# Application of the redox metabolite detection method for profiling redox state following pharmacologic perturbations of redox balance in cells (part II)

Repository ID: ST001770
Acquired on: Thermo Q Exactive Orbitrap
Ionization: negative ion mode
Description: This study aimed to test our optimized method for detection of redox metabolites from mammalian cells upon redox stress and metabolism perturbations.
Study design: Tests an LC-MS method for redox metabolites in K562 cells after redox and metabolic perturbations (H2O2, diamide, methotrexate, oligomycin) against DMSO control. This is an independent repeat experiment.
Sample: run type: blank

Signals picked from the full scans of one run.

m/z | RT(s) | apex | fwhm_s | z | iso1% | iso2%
150.938 | 677 | 1.3e4 | 11 | - | - | -
123.009 | 677 | 1.3e4 | 11 | - | - | -
298.157 | 678 | 1.6e4 | 20 | - | - | -
166.051 | 679 | 2.4e4 | 24 | - | - | -
236.915 | 679 | 2.2e4 | 25 | - | - | -
152.927 | 679 | 1.8e4 | 18 | - | - | -
274.925 | 679 | 1.7e4 | 7 | - | - | -
330.871 | 679 | 1.7e4 | 18 | - | - | -
93.018 | 679 | 1.7e4 | 26 | - | - | -
103.004 | 679 | 1.4e4 | 9 | - | - | -
240.922 | 679 | 1.3e4 | 8 | - | - | -
114.056 | 681 | 2.9e4 | 90 | - | - | -
112.987 | 681 | 2.1e4 | 11 | - | - | -
309.893 | 681 | 2.1e4 | 15 | - | - | -
88.040 | 681 | 2.0e4 | 15 | - | - | -
198.990 | 681 | 1.8e4 | 22 | - | - | -
316.882 | 681 | 1.5e4 | 10 | - | - | -
198.005 | 681 | 1.4e4 | 11 | - | - | -
194.082 | 683 | 3.0e4 | 72 | - | - | -
235.905 | 683 | 2.8e4 | 14 | - | - | -
292.906 | 683 | 2.6e4 | 4 | - | - | -
312.915 | 683 | 2.2e4 | 10 | - | - | -
319.876 | 683 | 2.0e4 | 8 | - | - | -
105.056 | 683 | 1.7e4 | 37 | - | - | -
226.994 | 683 | 1.7e4 | 12 | - | - | -
140.035 | 683 | 1.6e4 | 9 | - | - | -
174.041 | 683 | 1.6e4 | 11 | - | - | -
297.244 | 683 | 1.5e4 | 13 | - | - | -
276.901 | 683 | 1.5e4 | 15 | - | - | -
133.985 | 685 | 2.6e4 | 64 | - | - | -
305.995 | 685 | 1.8e4 | 24 | - | - | -
93.019 | 685 | 1.8e4 | 13 | - | - | -
286.889 | 685 | 1.8e4 | 7 | - | - | -
328.169 | 685 | 1.5e4 | 15 | - | - | -
74.025 | 685 | 1.4e4 | 20 | - | - | -
376.861 | 685 | 1.4e4 | 18 | - | - | -
500.815 | 685 | 1.3e4 | 20 | - | - | -
440.860 | 685 | 1.3e4 | 9 | - | - | -
416.842 | 687 | 1.9e4 | 26 | - | - | -
109.041 | 688 | 2.8e4 | 24 | - | - | -
223.134 | 688 | 2.2e4 | 59 | - | - | -
256.947 | 688 | 1.6e4 | 13 | - | - | -
173.118 | 688 | 1.6e4 | 9 | - | - | -
227.129 | 688 | 1.5e4 | 7 | - | - | -
276.891 | 688 | 1.3e4 | 9 | - | - | -
143.035 | 690 | 2.3e4 | 22 | - | - | -
117.056 | 690 | 2.2e4 | 15 | - | - | -
227.072 | 690 | 2.1e4 | 10 | - | - | -
72.993 | 690 | 1.7e4 | 39 | - | - | -
464.992 | 690 | 1.6e4 | 7 | - | - | -
201.077 | 690 | 1.5e4 | 11 | - | - | -
196.936 | 690 | 1.5e4 | 11 | - | - | -
223.925 | 690 | 1.3e4 | 8 | - | - | -
247.170 | 690 | 1.3e4 | 22 | - | - | -
100.973 | 692 | 2.6e4 | 31 | - | - | -
159.103 | 692 | 2.5e4 | 48 | - | - | -
127.040 | 692 | 2.4e4 | 39 | - | - | -
126.020 | 692 | 1.7e4 | 13 | - | - | -
255.901 | 692 | 1.7e4 | 20 | - | - | -
304.861 | 692 | 1.6e4 | 18 | - | - | -
281.907 | 692 | 1.5e4 | 9 | - | - | -
490.875 | 692 | 1.4e4 | 11 | - | - | -
298.904 | 692 | 1.3e4 | 13 | - | - | -
225.150 | 692 | 1.3e4 | 13 | - | - | -
232.925 | 694 | 2.8e4 | 48 | - | - | -
194.906 | 694 | 2.5e4 | 70 | - | - | -
134.865 | 694 | 2.4e4 | 11 | - | - | -
213.143 | 694 | 2.1e4 | 9 | - | - | -
124.040 | 694 | 2.0e4 | 18 | - | - | -
198.990 | 694 | 2.0e4 | 15 | - | - | -
221.182 | 694 | 2.0e4 | 19 | - | - | -
174.955 | 694 | 1.8e4 | 9 | - | - | -
168.013 | 694 | 1.5e4 | 13 | - | - | -
417.976 | 694 | 1.5e4 | 7 | - | - | -
207.012 | 694 | 1.5e4 | 13 | - | - | -
166.041 | 696 | 2.0e4 | 28 | - | - | -
211.134 | 696 | 1.9e4 | 74 | - | - | -
199.134 | 696 | 1.7e4 | 11 | - | - | -
201.113 | 696 | 1.7e4 | 28 | - | - | -
306.885 | 696 | 1.7e4 | 9 | - | - | -
411.959 | 696 | 1.5e4 | 24 | - | - | -
287.924 | 696 | 1.3e4 | 9 | - | - | -
312.915 | 698 | 1.8e4 | 8 | - | - | -
194.940 | 699 | 2.1e4 | 35 | - | - | -
151.077 | 699 | 1.9e4 | 31 | - | - | -
156.940 | 699 | 1.6e4 | 37 | - | - | -
166.051 | 699 | 1.5e4 | 13 | - | - | -
160.062 | 699 | 1.4e4 | 9 | - | - | -
298.872 | 699 | 1.3e4 | 10 | - | - | -
269.212 | 699 | 1.3e4 | 13 | - | - | -
235.905 | 701 | 2.3e4 | 19 | - | - | -
248.922 | 701 | 2.1e4 | 12 | - | - | -
344.854 | 701 | 2.1e4 | 20 | - | - | -
227.129 | 701 | 1.8e4 | 10 | - | - | -
371.967 | 701 | 1.7e4 | 7 | - | - | -
255.901 | 701 | 1.4e4 | 13 | - | - | -
224.083 | 703 | 2.6e4 | 9 | - | - | -
259.920 | 703 | 2.4e4 | 11 | - | - | -
238.109 | 703 | 2.3e4 | 25 | - | - | -
150.002 | 703 | 2.2e4 | 24 | - | - | -
